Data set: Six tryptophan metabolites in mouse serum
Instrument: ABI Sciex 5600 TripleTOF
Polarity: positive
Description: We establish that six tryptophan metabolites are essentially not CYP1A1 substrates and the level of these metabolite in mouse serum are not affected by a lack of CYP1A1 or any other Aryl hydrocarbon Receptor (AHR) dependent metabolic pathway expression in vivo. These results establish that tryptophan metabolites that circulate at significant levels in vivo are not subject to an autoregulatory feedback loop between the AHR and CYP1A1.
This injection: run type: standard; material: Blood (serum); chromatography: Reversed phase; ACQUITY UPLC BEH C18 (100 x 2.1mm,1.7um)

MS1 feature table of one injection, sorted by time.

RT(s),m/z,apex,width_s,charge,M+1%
881,399.7680,5.6e2,21,-,-
881,434.7969,5.1e2,18,-,-
881,849.0551,5.1e2,16,-,-
881,90.5068,4.6e2,148,-,-
886,99.9688,5.0e2,88,-,-
888,815.6738,7.9e2,28,-,-
888,385.2901,6.1e2,31,-,-
888,809.6525,4.9e2,28,-,-
891,801.6654,4.2e2,16,-,-
894,184.9861,4.8e2,28,-,-
896,397.1800,6.9e2,16,-,-
899,808.6396,8.8e2,23,-,-
899,809.0568,8.7e2,13,-,-
899,844.6093,7.9e2,18,-,-
899,78.9984,5.1e2,78,-,-
901,399.7679,7.9e2,26,-,-
901,834.0669,7.8e2,28,-,-
904,780.5828,8.7e2,23,-,-
907,327.2545,6.6e2,16,-,-
907,441.2046,6.3e2,34,-,-
907,250.1814,6.0e2,23,-,-
909,425.7819,8.9e2,26,-,-
909,143.9581,7.7e2,47,-,-
909,399.3077,7.0e2,16,-,-
909,789.5459,6.9e2,16,-,-
909,801.5955,6.3e2,21,-,-
909,864.5167,4.6e2,18,-,-
909,100.9567,4.6e2,54,-,-
912,361.2726,6.9e2,39,-,-
914,877.5259,7.0e2,21,-,-
914,195.1001,6.8e2,16,-,-
914,436.2631,5.3e2,16,-,-
917,391.2853,8.0e2,16,-,-
917,338.1664,6.8e2,26,-,-
917,136.1124,3.6e2,23,-,-
920,479.3315,7.2e2,21,-,-
920,228.1937,6.8e2,44,-,-
920,801.6795,5.9e2,13,-,-
922,782.6126,7.9e2,34,-,-
922,817.0486,5.6e2,21,-,-
922,184.9848,5.6e2,49,-,-
922,245.8789,5.3e2,23,-,-
922,858.5927,4.6e2,23,-,-
925,796.0799,8.9e2,26,-,-
925,863.6335,8.0e2,34,-,-
925,663.4543,7.8e2,41,-,-
925,406.8410,5.8e2,39,-,-
925,384.8269,4.4e2,28,-,-
927,320.1620,4.6e2,28,-,-
927,434.2957,3.3e2,10,-,-
930,637.5532,7.6e2,26,-,-
930,182.9634,6.3e2,23,-,-
932,471.7226,7.6e2,21,-,-
932,441.2102,5.7e2,34,-,-
932,186.2219,3.2e2,28,-,-
935,796.7366,7.9e2,21,-,-
935,97.9992,4.3e2,16,-,-
935,128.9604,3.7e2,16,-,-
938,708.5122,8.8e2,47,-,-
938,628.5367,8.0e2,26,-,-
938,861.5523,7.9e2,21,-,-
938,467.3726,6.8e2,26,-,-
940,769.5958,8.5e2,26,-,-
943,485.2342,8.4e2,18,-,-
943,512.4181,7.5e2,16,-,-
943,517.3708,7.2e2,13,-,-
945,436.2516,4.1e2,23,-,-
948,743.5799,8.6e2,18,-,-
948,391.2801,7.1e2,28,-,-
948,217.1056,6.7e2,28,-,-
948,406.8352,6.4e2,39,-,-
948,780.5546,6.3e2,26,-,-
948,834.6486,6.2e2,41,-,-
948,780.6483,5.9e2,21,-,-
953,341.1685,8.1e2,23,-,-
956,790.5483,7.5e2,23,-,-
958,787.7113,7.3e2,13,-,-
958,780.5885,5.9e2,26,-,-
961,432.2697,5.7e2,18,-,-
964,754.5453,8.6e2,13,-,-
964,441.2077,6.6e2,18,-,-
964,434.2975,6.5e2,16,-,-
966,773.6490,8.2e2,23,-,-
969,423.7601,8.6e2,44,-,-
969,729.5598,8.5e2,26,-,-
969,823.0898,7.7e2,28,-,-
969,709.5109,6.4e2,28,-,-
971,913.5198,7.7e2,23,-,-
974,338.1699,7.5e2,52,-,-
974,250.1780,7.2e2,31,-,-
974,433.2687,5.7e2,21,-,-
974,742.5680,5.4e2,23,-,-
976,226.1809,5.7e2,18,-,-
976,339.2865,4.3e2,18,-,-
979,213.1090,8.9e2,44,-,-
979,851.5570,5.1e2,16,-,-
982,126.9622,8.3e2,60,-,-
982,195.1007,5.9e2,52,-,-
987,484.7266,4.8e2,34,-,-
987,128.9610,2.4e2,26,-,-
